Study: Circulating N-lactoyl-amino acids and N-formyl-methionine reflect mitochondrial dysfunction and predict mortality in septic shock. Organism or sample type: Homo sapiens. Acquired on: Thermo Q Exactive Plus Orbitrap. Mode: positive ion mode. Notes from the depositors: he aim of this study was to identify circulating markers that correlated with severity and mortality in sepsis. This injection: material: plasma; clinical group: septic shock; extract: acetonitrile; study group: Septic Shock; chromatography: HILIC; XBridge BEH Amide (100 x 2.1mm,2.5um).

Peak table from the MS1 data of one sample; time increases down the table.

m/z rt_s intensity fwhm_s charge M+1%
631.239 225 6.1e4 13 - -
170.117 226 9.6e5 6 - -
156.113 226 5.6e5 6 - -
266.113 226 4.6e5 6 - -
203.048 226 4.1e5 5 - -
471.176 226 3.4e5 8 1 34
188.128 226 2.8e5 5 - -
132.989 226 2.8e5 5 - -
217.107 226 2.0e5 7 - -
142.123 226 2.0e5 6 - -
204.087 226 2.0e5 10 - -
144.066 226 1.8e5 30 - -
107.085 226 1.6e5 7 - -
186.076 226 1.4e5 6 - -
168.066 226 1.3e5 17 - -
160.097 226 1.2e5 5 - -
154.086 226 1.2e5 10 - -
258.170 226 1.1e5 8 - -
127.050 226 1.1e5 11 - -
235.133 226 1.1e5 8 - -
423.140 226 1.0e5 11 - -
221.153 226 9.1e4 5 - -
596.250 226 8.4e4 10 - -
146.980 226 8.1e4 16 - -
190.107 226 7.8e4 10 - -
599.249 226 6.9e4 11 - -
76.039 226 6.8e4 20 - -
235.117 226 6.4e4 5 - -
542.332 226 5.2e4 6 - -
173.081 226 5.1e4 5 - -
266.140 227 4.8e5 6 - -
130.061 227 4.4e5 7 - -
269.159 227 4.0e5 5 - -
867.279 227 3.2e5 7 1 42
182.048 227 2.8e5 5 - -
113.060 227 2.2e5 6 - -
85.028 227 1.9e5 8 - -
285.065 227 1.6e5 5 - -
454.316 227 1.3e5 6 - -
175.071 227 1.3e5 8 - -
265.144 227 1.3e5 5 - -
271.092 227 1.3e5 7 - -
187.096 227 1.1e5 8 - -
158.081 227 9.8e4 8 - -
135.117 227 9.7e4 6 - -
171.101 227 9.4e4 6 - -
153.127 227 8.0e4 7 - -
403.226 227 7.9e4 6 - -
159.117 227 7.7e4 7 - -
127.075 227 7.7e4 17 - -
98.060 227 7.4e4 58 - -
93.070 227 7.4e4 11 - -
155.070 227 7.2e4 17 - -
135.080 227 6.4e4 13 - -
139.075 227 4.6e4 18 - -
948.651 228 8.2e5 6 1 63
931.624 228 7.8e5 6 1 67
522.153 228 7.7e5 6 1 22
337.252 228 5.4e5 6 1 25
254.220 228 4.1e5 7 - -
357.075 228 4.1e5 6 - -
169.061 228 3.9e5 10 - -
121.028 228 3.6e5 5 - -
257.084 228 3.5e5 6 - -
205.033 228 3.2e5 7 - -
237.148 228 3.0e5 6 - -
268.075 228 2.7e5 8 - -
223.044 228 2.7e5 7 - -
241.054 228 2.6e5 7 - -
219.138 228 2.2e5 6 - -
189.069 228 1.9e5 8 - -
265.091 228 1.8e5 6 - -
281.140 228 1.7e5 5 - -
364.196 228 1.7e5 7 - -
491.166 228 1.6e5 12 - -
105.070 228 1.6e5 7 - -
119.085 228 1.5e5 7 - -
128.062 228 1.5e5 6 - -
196.060 228 1.4e5 8 - -
209.132 228 1.3e5 7 - -
256.224 228 1.2e5 7 - -
129.070 228 1.0e5 6 - -
145.101 228 9.7e4 6 - -
133.101 228 9.5e4 8 - -
116.577 228 9.5e4 5 - -
115.054 228 9.0e4 7 - -
131.085 228 8.6e4 5 - -
494.332 228 8.6e4 5 - -
157.101 228 8.4e4 6 - -
204.037 228 8.3e4 7 - -
249.114 228 8.0e4 7 - -
293.097 228 7.5e4 7 - -
109.101 228 7.4e4 14 - -
272.186 228 7.4e4 7 - -
153.066 228 6.7e4 25 - -
155.085 228 6.5e4 6 - -
142.097 228 6.4e4 20 - -
344.189 228 6.1e4 29 - -
465.332 228 5.7e4 7 - -
538.149 228 5.7e4 5 - -
131.081 228 5.4e4 71 - -
504.271 229 6.8e5 7 1 28
633.255 229 6.5e5 7 1 34
953.606 229 5.1e5 5 1 57
481.327 229 4.9e5 6 1 22
120.044 229 4.5e5 6 - -
446.289 229 3.6e5 6 1 33
414.053 229 3.4e5 6 - -
194.117 229 2.8e5 55 - -
428.279 229 2.2e5 8 1 28
267.124 229 1.9e5 5 - -
298.128 229 1.9e5 5 - -
410.268 229 1.8e5 7 - -
511.374 229 1.7e5 7 - -
758.568 229 1.7e5 16 - -
633.410 229 1.7e5 12 1 39
144.982 229 1.6e5 39 - -
616.406 229 1.6e5 6 - -
761.302 229 1.6e5 8 - -
388.124 229 1.3e5 5 - -
387.325 229 1.2e5 6 - -
579.375 229 1.2e5 6 - -
393.223 229 1.2e5 7 - -
479.229 229 1.1e5 10 - -
477.260 229 1.0e5 5 - -
450.175 229 1.0e5 5 - -
95.085 229 1.0e5 11 - -
229.154 229 8.9e4 5 - -
497.358 229 8.4e4 6 - -
660.394 229 8.2e4 5 - -
598.265 229 6.9e4 8 - -
585.269 229 6.6e4 6 - -
266.105 229 5.9e4 7 - -
71.060 229 5.8e4 75 - -
299.139 230 9.9e5 16 - -
510.280 230 7.0e5 6 1 25
642.384 230 6.8e5 7 1 44
98.071 230 6.5e5 8 - -
80.049 230 4.5e5 41 - -
244.065 230 3.7e5 6 - -
535.196 230 3.6e5 12 1 27
81.045 230 3.3e5 17 - -
518.170 230 2.8e5 10 1 27
219.043 230 2.7e5 4 - -
337.142 230 2.7e5 13 1 18
625.357 230 2.4e5 6 1 31
138.055 230 2.4e5 6 - -
146.117 230 2.2e5 7 - -
492.316 230 1.5e5 7 - -
568.238 230 1.4e5 6 - -
251.075 230 1.3e5 5 - -
638.234 230 1.3e5 7 - -
464.300 230 1.2e5 10 - -
408.179 230 1.2e5 13 - -
282.119 230 1.1e5 8 - -
85.040 230 1.1e5 16 - -
123.079 230 1.0e5 7 - -
212.113 230 8.9e4 7 - -
173.069 230 8.7e4 39 - -
526.253 230 7.6e4 7 - -
476.166 230 6.9e4 12 - -
188.092 230 6.7e4 13 - -
482.192 230 6.6e4 7 - -
100.063 230 6.4e4 7 - -
100.039 230 6.3e4 73 - -
486.282 230 6.1e4 7 - -
791.876 230 5.5e4 6 - -
626.197 230 5.4e4 7 - -
122.081 232 1.0e6 15 - -
162.055 232 8.3e5 6 1 10
201.033 232 7.8e5 5 - -
301.060 232 3.2e5 16 - -
704.253 232 3.2e5 7 1 18
405.129 232 2.4e5 13 1 22
156.077 232 2.3e5 17 - -
536.180 232 2.3e5 6 - -
275.114 232 2.0e5 5 - -
143.107 232 2.0e5 5 - -
269.088 232 1.9e5 7 - -
335.123 232 1.8e5 12 - -
231.097 232 1.8e5 5 - -
309.133 232 1.7e5 5 - -
401.210 232 1.6e5 7 - -
194.102 232 1.5e5 13 - -
647.340 232 1.3e5 5 - -
334.168 232 1.3e5 5 - -
284.116 232 1.2e5 13 - -
269.138 232 1.0e5 5 - -
100.021 232 9.8e4 6 - -
125.096 232 8.8e4 11 - -
346.063 232 7.4e4 6 - -
199.071 232 7.2e4 5 - -
315.079 232 7.0e4 7 - -
364.142 232 6.6e4 7 - -
312.155 232 6.2e4 8 - -
173.128 232 5.6e4 7 - -
239.106 232 5.5e4 6 - -
283.108 232 5.5e4 24 - -
698.232 233 8.7e5 8 1 35
298.114 233 5.2e5 7 - -
